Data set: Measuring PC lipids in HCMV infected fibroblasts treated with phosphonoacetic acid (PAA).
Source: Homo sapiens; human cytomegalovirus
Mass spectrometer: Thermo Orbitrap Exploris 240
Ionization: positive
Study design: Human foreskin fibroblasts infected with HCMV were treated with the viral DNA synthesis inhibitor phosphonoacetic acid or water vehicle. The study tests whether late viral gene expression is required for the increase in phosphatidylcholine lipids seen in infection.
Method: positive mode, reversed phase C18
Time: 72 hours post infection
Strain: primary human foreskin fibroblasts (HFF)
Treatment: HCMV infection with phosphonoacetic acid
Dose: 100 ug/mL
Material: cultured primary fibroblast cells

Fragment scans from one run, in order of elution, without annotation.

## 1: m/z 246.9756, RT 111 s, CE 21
peak_list = {
    76.9057: 197,
    203.0206: 208,
    233.0304: 999
}

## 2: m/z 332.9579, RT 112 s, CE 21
peak_list = {
    203.0849: 181,
    246.9756: 68,
    256.9962: 47,
    258.9758: 36,
    260.9914: 41,
    275.0068: 212,
    276.9862: 596,
    290.9815: 63,
    291.0018: 999,
    294.9958: 54,
    303.0382: 67,
    305.0176: 149,
    309.0124: 74,
    332.9577: 476
}

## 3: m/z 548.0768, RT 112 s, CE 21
peak_list = {
    80.9478: 566,
    91.9562: 154,
    195.8652: 190,
    203.0856: 999,
    217.0179: 133,
    246.1701: 181,
    366.7699: 146,
    430.6987: 208,
    432.6937: 283,
    434.4361: 156,
    501.0619: 173
}

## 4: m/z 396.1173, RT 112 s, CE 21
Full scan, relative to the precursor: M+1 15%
peak_list = {
    55.8998: 914,
    93.0091: 870,
    121.0785: 936,
    177.0995: 913,
    201.1044: 909,
    288.7257: 999,
    291.0261: 906,
    381.0695: 926
}

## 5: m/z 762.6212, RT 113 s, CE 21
peak_list = {
    80.9479: 238,
    174.8323: 188,
    196.1024: 229,
    203.0849: 999,
    214.1001: 185,
    256.8400: 190,
    257.1919: 183,
    279.8257: 200,
    335.1220: 198,
    387.9854: 193,
    548.6145: 237
}

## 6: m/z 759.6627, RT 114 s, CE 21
peak_list = {
    149.0449: 273,
    184.0736: 317,
    203.0856: 802,
    281.0517: 535,
    299.0616: 999,
    300.0635: 500,
    355.0712: 438,
    356.0701: 275,
    359.0293: 421,
    415.0390: 282,
    416.0381: 362,
    429.0904: 246,
    430.0907: 232,
    504.1077: 287
}

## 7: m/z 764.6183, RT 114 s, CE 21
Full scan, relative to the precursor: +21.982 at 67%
peak_list = {
    102.1279: 999,
    132.8664: 334,
    143.8408: 321,
    185.0592: 360,
    264.1082: 345,
    490.5205: 409,
    528.3256: 354
}

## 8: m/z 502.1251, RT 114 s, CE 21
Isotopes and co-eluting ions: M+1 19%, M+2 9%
peak_list = {
    59.0492: 944,
    109.9708: 796,
    113.0326: 842,
    117.0912: 904,
    247.7534: 820,
    376.3662: 830,
    484.3584: 999
}

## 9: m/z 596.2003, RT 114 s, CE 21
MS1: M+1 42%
peak_list = {
    63.0874: 31,
    116.9464: 25,
    250.7696: 24,
    347.6764: 31,
    394.4848: 29,
    596.1996: 999
}

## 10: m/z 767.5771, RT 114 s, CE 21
peak_list = {
    131.9653: 581,
    195.7784: 550,
    202.0887: 999,
    256.8205: 719,
    379.7732: 539,
    490.6540: 709,
    604.6243: 604
}

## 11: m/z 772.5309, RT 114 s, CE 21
peak_list = {
    80.9478: 372,
    138.1683: 363,
    144.9597: 402,
    275.2959: 404,
    432.6939: 433,
    493.5775: 411,
    495.6837: 407,
    664.5218: 495,
    666.5233: 999
}

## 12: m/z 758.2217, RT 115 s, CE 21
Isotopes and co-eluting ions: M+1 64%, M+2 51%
peak_list = {
    149.0447: 98,
    184.0734: 66,
    221.0842: 62,
    225.0431: 69,
    239.0951: 64,
    281.0515: 143,
    299.0619: 299,
    341.0175: 95,
    355.0704: 116,
    359.0291: 159,
    415.0368: 147,
    429.0887: 116,
    503.1069: 124,
    758.2213: 999
}
